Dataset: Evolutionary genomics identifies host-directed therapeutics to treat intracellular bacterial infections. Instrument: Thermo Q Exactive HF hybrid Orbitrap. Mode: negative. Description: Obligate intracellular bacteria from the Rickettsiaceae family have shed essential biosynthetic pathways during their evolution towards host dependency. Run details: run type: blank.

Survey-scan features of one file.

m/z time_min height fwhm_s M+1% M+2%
174.9542 7.63 8.2e4 3 - -
233.0069 7.63 7.7e4 7 - -
384.8623 7.63 5.0e4 5 - -
219.9628 7.63 4.8e4 6 - -
326.9033 7.64 3.2e5 15 8 16
254.9264 7.64 1.9e5 4 - -
238.9316 7.64 9.8e4 5 - -
104.9538 7.64 9.8e4 23 - -
154.9473 7.64 8.0e4 10 - -
129.9757 7.65 3.2e5 4 - -
128.0352 7.65 2.6e5 21 - -
306.9191 7.65 1.2e5 4 - -
130.0508 7.65 9.4e4 55 - -
300.9318 7.65 8.5e4 4 - -
394.8906 7.66 3.9e5 13 9 12
113.0074 7.66 2.1e5 3 - -
462.8783 7.66 1.2e5 6 14 -
530.8656 7.66 1.0e5 5 - -
442.8941 7.66 8.0e4 5 - -
91.0199 7.67 1.5e5 2 - -
374.9066 7.67 1.1e5 4 - -
112.9808 7.67 1.0e5 4 - -
187.0774 7.67 8.5e4 12 - -
91.0008 7.67 5.6e4 3 - -
256.0712 7.68 5.6e5 12 - -
324.0586 7.68 2.9e5 12 10 -
392.0462 7.68 2.7e5 11 10 -
405.0163 7.68 1.2e5 12 - -
578.8690 7.68 6.8e4 4 - -
460.0337 7.69 2.1e5 10 - -
132.0603 7.69 4.8e4 5 - -
528.0210 7.69 1.8e5 10 18 -
510.8812 7.69 6.5e4 11 - -
87.0087 7.70 3.7e5 8 6 -
663.9965 7.70 1.1e5 8 18 -
473.0041 7.70 9.2e4 11 - -
596.0087 7.70 1.5e5 9 - -
112.9815 7.71 1.8e5 7 - -
318.9520 7.71 8.6e4 9 - -
386.9397 7.71 8.1e4 8 - -
112.9643 7.72 2.8e5 3 - -
113.0087 7.72 2.1e5 1 - -
113.9888 7.72 4.3e5 10 - -
728.4282 7.72 7.1e4 3 - -
90.9989 7.72 5.9e4 2 - -
250.9646 7.72 5.8e4 9 - -
792.8607 7.73 3.5e5 5 16 5
860.8483 7.73 1.9e5 5 18 -
622.8918 7.73 1.9e5 5 - -
608.9788 7.73 7.0e4 10 - -
694.4346 7.73 6.1e4 4 - -
799.9711 7.73 5.4e4 8 - -
190.0795 7.73 5.0e4 13 - -
762.4221 7.73 4.8e4 5 - -
690.8795 7.74 2.5e5 5 17 -
758.8671 7.74 1.8e5 4 - -
249.9637 7.74 1.5e5 10 - -
894.8424 7.74 8.0e4 3 - -
691.3810 7.74 7.3e4 4 58 -
725.3750 7.74 5.9e4 5 - -
759.3686 7.74 5.3e4 5 - -
700.9205 7.74 5.2e4 3 - -
114.9898 7.74 1.4e5 10 - -
826.8545 7.74 9.9e4 5 - -
657.3873 7.74 6.2e4 4 - -
676.9665 7.74 5.4e4 9 - -
181.9763 7.74 5.3e4 11 - -
623.3937 7.74 4.9e4 5 - -
385.9388 7.75 2.0e5 9 - -
731.9839 7.75 9.0e4 8 23 -
657.8887 7.75 1.3e5 5 - -
540.9916 7.75 8.8e4 10 - -
522.9145 7.75 6.5e4 8 - -
97.0118 7.76 9.8e4 5 - -
132.0602 7.76 6.2e4 5 - -
666.8411 7.77 4.6e4 10 - -
112.9644 7.78 2.1e5 4 - -
113.0082 7.78 1.7e5 6 - -
87.0087 7.79 3.8e5 98 - -
598.8533 7.79 6.3e4 13 - -
337.0290 7.80 1.2e5 12 - -
458.8890 7.80 1.1e5 7 - -
227.0772 7.80 9.3e4 6 - -
132.0603 7.80 7.8e4 5 - -
526.8764 7.80 7.7e4 8 - -
333.9381 7.80 4.9e4 6 - -
255.0650 7.80 4.6e4 7 - -
201.0541 7.81 3.6e5 5 7 -
181.0717 7.81 3.2e5 5 7 -
225.0616 7.81 7.6e4 5 - -
390.9014 7.81 1.5e5 8 - -
269.0415 7.81 9.4e4 12 - -
179.0560 7.81 8.2e4 5 - -
273.0614 7.81 5.0e4 3 - -
196.0225 7.81 4.6e4 6 - -
322.9138 7.83 1.9e5 6 - -
90.9882 7.83 2.2e5 5 - -
112.9819 7.83 5.6e4 4 - -
218.0442 7.83 5.5e4 4 - -
129.9757 7.84 5.0e5 5 - -
